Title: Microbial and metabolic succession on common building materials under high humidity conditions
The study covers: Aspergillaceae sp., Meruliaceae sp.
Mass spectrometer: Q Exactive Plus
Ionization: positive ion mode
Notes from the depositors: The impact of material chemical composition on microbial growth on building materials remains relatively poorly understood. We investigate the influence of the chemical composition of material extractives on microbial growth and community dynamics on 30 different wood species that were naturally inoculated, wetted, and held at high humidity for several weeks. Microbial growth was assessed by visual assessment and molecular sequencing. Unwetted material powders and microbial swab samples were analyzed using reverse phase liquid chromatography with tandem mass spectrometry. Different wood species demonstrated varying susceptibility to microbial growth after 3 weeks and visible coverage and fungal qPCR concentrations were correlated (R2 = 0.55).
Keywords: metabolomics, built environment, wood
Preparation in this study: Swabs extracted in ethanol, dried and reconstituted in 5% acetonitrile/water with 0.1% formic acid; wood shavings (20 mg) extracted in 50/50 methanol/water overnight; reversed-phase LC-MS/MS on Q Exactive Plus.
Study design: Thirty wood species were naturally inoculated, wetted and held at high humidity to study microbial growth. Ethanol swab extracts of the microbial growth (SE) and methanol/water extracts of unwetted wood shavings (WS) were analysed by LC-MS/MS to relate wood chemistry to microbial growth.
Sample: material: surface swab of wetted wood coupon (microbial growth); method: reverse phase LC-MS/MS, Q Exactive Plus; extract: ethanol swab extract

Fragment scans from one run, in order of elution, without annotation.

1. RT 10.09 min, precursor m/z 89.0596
++++ > 50 %: [70.0650; 72.0443]
+++ 20–50 %: [72.0806]
++ 5–20 %: [89.0599]

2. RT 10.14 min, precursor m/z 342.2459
++++ > 50 %: [75.0260; 240.2321]
+++ 20–50 %: [301.1393]
++ 5–20 %: [98.9838; 105.0334; 117.0727; 163.0751; 256.2108; 267.1622]
+ ≤ 5 %: [76.0255; 109.1015]

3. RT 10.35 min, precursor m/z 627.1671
++++ > 50 %: [161.0595; 326.0226]
+++ 20–50 %: [341.0456]
++ 5–20 %: [133.0649; 325.0207; 327.0249]
+ ≤ 5 %: [269.0817; 309.0212]

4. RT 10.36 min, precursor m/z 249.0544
++++ > 50 %: [161.0959; 249.0542]
+++ 20–50 %: [221.0595]
++ 5–20 %: [118.0774]
+ ≤ 5 %: [222.0620]

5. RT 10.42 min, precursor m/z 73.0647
++++ > 50 %: [73.0646]
++ 5–20 %: [54.1120]

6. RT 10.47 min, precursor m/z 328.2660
++++ > 50 %: [75.0260]
+++ 20–50 %: [98.9840]
++ 5–20 %: [93.0366; 117.0729; 286.2192; 304.2302]

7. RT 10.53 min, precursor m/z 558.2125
++++ > 50 %: [161.0595; 255.0649]
++ 5–20 %: [133.0647; 162.0636; 193.0857; 256.0685]

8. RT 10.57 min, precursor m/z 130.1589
++++ > 50 %: [113.9634]
++ 5–20 %: [72.9370; 77.9986; 87.0038; 111.9681; 112.9665; 127.9790]
+ ≤ 5 %: [68.9934; 89.0594; 130.1587]

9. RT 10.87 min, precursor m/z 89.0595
++++ > 50 %: [70.0650; 72.0443]
+++ 20–50 %: [72.0807; 89.0597]
++ 5–20 %: [53.0466]

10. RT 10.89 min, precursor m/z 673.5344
++++ > 50 %: [75.0260]
+++ 20–50 %: [117.0729; 286.2181]
++ 5–20 %: [304.2294; 328.2658]

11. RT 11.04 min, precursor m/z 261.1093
++++ > 50 %: [75.0259]
++ 5–20 %: [57.0701; 62.9985; 93.0369; 113.9634; 147.8911; 185.8736; 239.1442; 257.1538; 258.1511; 261.1071]

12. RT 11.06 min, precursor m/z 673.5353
++++ > 50 %: [75.0259]
+++ 20–50 %: [117.0727; 286.2198]
++ 5–20 %: [304.2294; 328.2659]
+ ≤ 5 %: [93.0363]

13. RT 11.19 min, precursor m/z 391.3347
++++ > 50 %: [149.0231]
+++ 20–50 %: [75.0260; 286.2211]
++ 5–20 %: [117.0729; 304.2303]

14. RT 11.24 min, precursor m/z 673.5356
++++ > 50 %: [75.0260]
+++ 20–50 %: [117.0729]
++ 5–20 %: [93.0364; 286.2191; 304.2303; 328.2649]

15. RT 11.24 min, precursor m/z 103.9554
++++ > 50 %: [58.0653; 60.0809; 94.1076]

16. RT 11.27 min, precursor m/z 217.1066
++++ > 50 %: [111.0437; 155.0698; 173.0806; 217.1052]
++ 5–20 %: [83.0490; 199.0971]
+ ≤ 5 %: [101.0596; 133.9308; 136.8214; 169.9610]

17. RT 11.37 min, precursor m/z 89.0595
++++ > 50 %: [70.0651; 72.0445]

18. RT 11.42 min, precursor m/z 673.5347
++++ > 50 %: [75.0260]
+++ 20–50 %: [117.0728; 286.2193]
++ 5–20 %: [93.0364; 304.2294; 328.2662]

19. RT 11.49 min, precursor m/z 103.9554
++++ > 50 %: [60.0809]
+++ 20–50 %: [57.2762; 69.6269]

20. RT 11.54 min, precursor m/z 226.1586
++++ > 50 %: [226.1586]
+++ 20–50 %: [99.9691; 186.2215]
++ 5–20 %: [114.9561; 117.9794; 143.9590]
+ ≤ 5 %: [57.0700; 95.0619; 98.9612; 115.9637; 127.9748; 135.8426; 139.9876; 161.9693]

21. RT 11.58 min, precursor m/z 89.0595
++++ > 50 %: [70.0651; 72.0443]
+++ 20–50 %: [72.0809; 89.0598]

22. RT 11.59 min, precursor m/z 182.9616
++++ > 50 %: [143.0634; 167.0996]
+++ 20–50 %: [69.0447; 75.0259]
++ 5–20 %: [99.9688; 103.9554; 169.0790]

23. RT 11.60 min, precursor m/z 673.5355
++++ > 50 %: [75.0259]
+++ 20–50 %: [117.0728; 286.2190]
++ 5–20 %: [93.0365; 304.2291; 328.2659]

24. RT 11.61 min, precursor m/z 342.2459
++++ > 50 %: [75.0260]
+++ 20–50 %: [301.1411]
++ 5–20 %: [80.0324; 93.0363; 117.0731; 137.0359; 187.2098; 191.1514; 191.1680; 200.8618]

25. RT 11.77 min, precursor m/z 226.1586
++++ > 50 %: [99.9690; 143.9591; 186.2212]
+++ 20–50 %: [98.9611; 114.9560; 117.9795; 226.1583]
++ 5–20 %: [57.0702; 79.9330; 84.9589; 94.9743; 115.9640; 130.0793; 131.8610; 139.9873]

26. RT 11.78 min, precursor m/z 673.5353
++++ > 50 %: [75.0260]
+++ 20–50 %: [117.0728]
++ 5–20 %: [93.0367; 286.2192; 304.2299; 328.2655]

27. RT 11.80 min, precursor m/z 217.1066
++++ > 50 %: [155.0696; 173.0807; 217.1050]
+++ 20–50 %: [111.0439]
++ 5–20 %: [83.0489; 162.1665; 199.0981]

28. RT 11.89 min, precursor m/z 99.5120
++++ > 50 %: [83.0854]
+++ 20–50 %: [55.0543]
++ 5–20 %: [53.8173; 76.6197; 86.8451; 93.3716]

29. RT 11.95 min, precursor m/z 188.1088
++++ > 50 %: [69.0446]
+++ 20–50 %: [75.0259; 106.9042; 145.0592]
++ 5–20 %: [147.9311; 171.0750; 188.1079]

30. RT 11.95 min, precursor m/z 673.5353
++++ > 50 %: [75.0259]
+++ 20–50 %: [117.0728; 286.2191]
++ 5–20 %: [93.0366; 304.2295; 328.2653]

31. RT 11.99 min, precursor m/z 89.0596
++++ > 50 %: [70.0651]
+++ 20–50 %: [72.0443]

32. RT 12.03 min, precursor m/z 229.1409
++++ > 50 %: [229.1404]
++ 5–20 %: [187.2250]
+ ≤ 5 %: [66.9393; 66.9925; 95.0753; 172.2126]

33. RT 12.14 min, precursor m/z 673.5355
++++ > 50 %: [75.0260]
+++ 20–50 %: [117.0729; 286.2188]
++ 5–20 %: [93.0366; 304.2305; 328.2670]

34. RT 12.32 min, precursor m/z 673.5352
++++ > 50 %: [75.0260]
+++ 20–50 %: [117.0728; 286.2189]
++ 5–20 %: [93.0364; 304.2294; 328.2650]

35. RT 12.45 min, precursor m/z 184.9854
++++ > 50 %: [143.0636; 167.0999]
+++ 20–50 %: [69.0448; 75.0261]
++ 5–20 %: [168.1018; 169.0792]

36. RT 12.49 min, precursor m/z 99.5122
++++ > 50 %: [55.0544; 83.0854]
++ 5–20 %: [53.0613]

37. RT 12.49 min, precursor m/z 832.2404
++++ > 50 %: [73.0467; 149.0447; 221.0840; 281.0505; 355.0686]
+++ 20–50 %: [225.0421; 239.0945; 268.9781; 285.0089; 299.0608; 341.0168]
++ 5–20 %: [91.0572; 209.0106; 222.0849; 227.0224; 282.0511; 344.9755; 356.0692; 359.0262]
+ ≤ 5 %: [286.0103; 300.0614; 326.9650]

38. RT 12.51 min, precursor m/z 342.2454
++++ > 50 %: [75.0260; 301.1412]
+++ 20–50 %: [117.0726]
++ 5–20 %: [93.0362; 243.0069; 243.8946; 245.0778]

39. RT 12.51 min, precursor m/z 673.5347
++++ > 50 %: [75.0260]
+++ 20–50 %: [117.0728]
++ 5–20 %: [93.0366; 286.2196; 304.2295; 328.2656]

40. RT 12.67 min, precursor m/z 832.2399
++++ > 50 %: [73.0467; 149.0448; 221.0841; 281.0508; 355.0692]
+++ 20–50 %: [225.0424; 239.0950; 268.9782; 285.0088; 299.0607]
++ 5–20 %: [91.0572; 167.0550; 209.0120; 222.0856; 227.0215; 282.0522; 341.0165; 344.9754; 356.0700; 359.0286]

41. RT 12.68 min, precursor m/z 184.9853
++++ > 50 %: [143.0632; 167.0995]
+++ 20–50 %: [69.0446; 75.0259]
++ 5–20 %: [169.0792]
+ ≤ 5 %: [168.1023]

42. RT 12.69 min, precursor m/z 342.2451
++++ > 50 %: [75.0260; 301.1394]
++ 5–20 %: [63.9062; 91.0747; 117.0727; 302.1467]

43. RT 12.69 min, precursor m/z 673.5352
++++ > 50 %: [75.0260]
+++ 20–50 %: [117.0729; 286.2195]
++ 5–20 %: [93.0365; 304.2303; 328.2658]

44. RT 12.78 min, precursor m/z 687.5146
++++ > 50 %: [75.0260]
+++ 20–50 %: [117.0729]
++ 5–20 %: [286.2194; 328.2671]
+ ≤ 5 %: [93.0364]

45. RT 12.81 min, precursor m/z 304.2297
++++ > 50 %: [286.2195]
+++ 20–50 %: [304.2307]
++ 5–20 %: [75.0258; 111.9991; 287.2219]

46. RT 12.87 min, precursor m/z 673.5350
++++ > 50 %: [75.0260]
+++ 20–50 %: [117.0729; 286.2194]
++ 5–20 %: [304.2307; 328.2656]
+ ≤ 5 %: [93.0366]

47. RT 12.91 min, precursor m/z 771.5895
++++ > 50 %: [149.0446; 360.2373]
++ 5–20 %: [167.0553; 221.0845; 286.2209; 328.2649; 361.2405]
+ ≤ 5 %: [75.0259; 165.1900]

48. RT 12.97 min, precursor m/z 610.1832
++++ > 50 %: [73.0467; 221.0845; 285.0097; 355.0691]
+++ 20–50 %: [149.0447; 268.9783; 281.0517; 299.0619]
++ 5–20 %: [91.0571; 156.0332; 167.0551; 204.7856; 239.0945; 450.9963]

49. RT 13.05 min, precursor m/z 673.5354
++++ > 50 %: [75.0260]
+++ 20–50 %: [117.0728]
++ 5–20 %: [93.0365; 286.2194; 304.2294; 328.2652]

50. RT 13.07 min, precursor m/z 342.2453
++++ > 50 %: [75.0260]
+++ 20–50 %: [117.0730; 301.1411]
++ 5–20 %: [259.7490; 301.1733]
+ ≤ 5 %: [71.9477; 94.8848]

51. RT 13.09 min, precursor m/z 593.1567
++++ > 50 %: [73.0467; 285.0090]
+++ 20–50 %: [221.0838; 268.9779; 355.0685]
++ 5–20 %: [91.0573; 149.0448; 281.0511; 286.0095; 299.0606]

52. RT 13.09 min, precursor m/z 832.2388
++++ > 50 %: [73.0467; 149.0445; 221.0839; 281.0505; 285.0087; 355.0688]
+++ 20–50 %: [225.0424; 239.0943; 268.9775; 299.0606; 341.0157]
++ 5–20 %: [91.0571; 167.0554; 209.0118; 222.0842; 227.0220; 282.0502; 286.0119; 342.0184; 344.9753; 356.0706; 359.0264]

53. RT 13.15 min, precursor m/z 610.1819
++++ > 50 %: [73.0467; 221.0838; 285.0089; 355.0686]
+++ 20–50 %: [149.0446; 268.9776; 281.0504]
++ 5–20 %: [91.0571; 222.0846; 239.0944; 266.9981; 286.0093; 299.0606; 344.9759; 356.0692; 400.9838]
+ ≤ 5 %: [225.0425; 282.0509]

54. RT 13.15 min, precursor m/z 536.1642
++++ > 50 %: [149.0445; 281.0504; 299.0609]
+++ 20–50 %: [73.0466]
++ 5–20 %: [167.0551; 221.0842; 223.0643; 282.0505; 300.0611; 326.9667; 344.9750]
+ ≤ 5 %: [150.0450; 225.0427; 341.0161; 359.0273]

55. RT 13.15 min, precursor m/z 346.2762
++++ > 50 %: [75.0259; 286.2189]
+++ 20–50 %: [304.2295]
++ 5–20 %: [93.0365; 117.0727]
+ ≤ 5 %: [230.2105; 242.2294; 287.2216]

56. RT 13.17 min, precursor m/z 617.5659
++++ > 50 %: [359.0644]
+++ 20–50 %: [119.9284; 165.0581; 168.1140; 223.0801; 225.0767; 241.0919; 288.0071; 358.0670; 360.0644; 434.4490; 457.1690; 483.6875]

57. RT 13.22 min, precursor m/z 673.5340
++++ > 50 %: [75.0259]
+++ 20–50 %: [117.0727]
++ 5–20 %: [286.2193; 304.2290; 328.2653]
+ ≤ 5 %: [93.0363]

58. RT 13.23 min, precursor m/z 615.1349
++++ > 50 %: [287.0065; 357.0663; 358.0667; 359.0643; 615.1377]
+++ 20–50 %: [149.0446; 221.0840; 222.0846; 223.0809; 270.9747; 283.0483; 285.0096; 286.0091; 288.0067; 289.0041; 356.0694]
++ 5–20 %: [151.0411; 284.0484; 301.0585; 355.0689; 360.0641; 404.9802]

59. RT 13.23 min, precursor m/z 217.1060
++++ > 50 %: [217.1050]
+++ 20–50 %: [155.0694; 173.0809]
++ 5–20 %: [75.0387; 79.8787; 80.1130; 87.9837; 111.0439; 143.9299; 197.1374]

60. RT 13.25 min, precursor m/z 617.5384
++++ > 50 %: [223.0826; 287.0069; 289.0034; 357.0663; 358.0662; 359.0672; 360.0636; 361.0678]
+++ 20–50 %: [467.8927]

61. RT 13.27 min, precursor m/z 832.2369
++++ > 50 %: [73.0467; 149.0446; 221.0836; 281.0504; 285.0089; 355.0686]
+++ 20–50 %: [225.0422; 239.0953; 268.9777; 299.0610; 341.0168]
++ 5–20 %: [167.0551; 222.0846; 282.0521; 326.9650; 344.9754; 356.0691; 359.0282]
+ ≤ 5 %: [209.0116; 300.0602; 342.0166]

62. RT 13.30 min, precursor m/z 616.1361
++++ > 50 %: [616.1393]
+++ 20–50 %: [287.0068; 288.0069; 357.0662; 358.0668; 359.0650; 360.0640]
++ 5–20 %: [149.0447; 221.0840; 222.0843; 223.0813; 224.0824; 270.9733; 283.0488; 284.0486; 285.0092; 285.0463; 286.0109; 289.0039; 301.0596; 302.0604; 356.0691]

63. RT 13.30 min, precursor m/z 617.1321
++++ > 50 %: [617.1368]
++ 5–20 %: [223.0819; 285.0467; 287.0082; 357.0666; 358.0681; 359.0644; 360.0660; 361.0642]
+ ≤ 5 %: [149.0444; 151.0408; 153.0274; 190.7857; 224.0830; 225.0788; 270.9753; 288.0077; 289.0050; 290.0040]
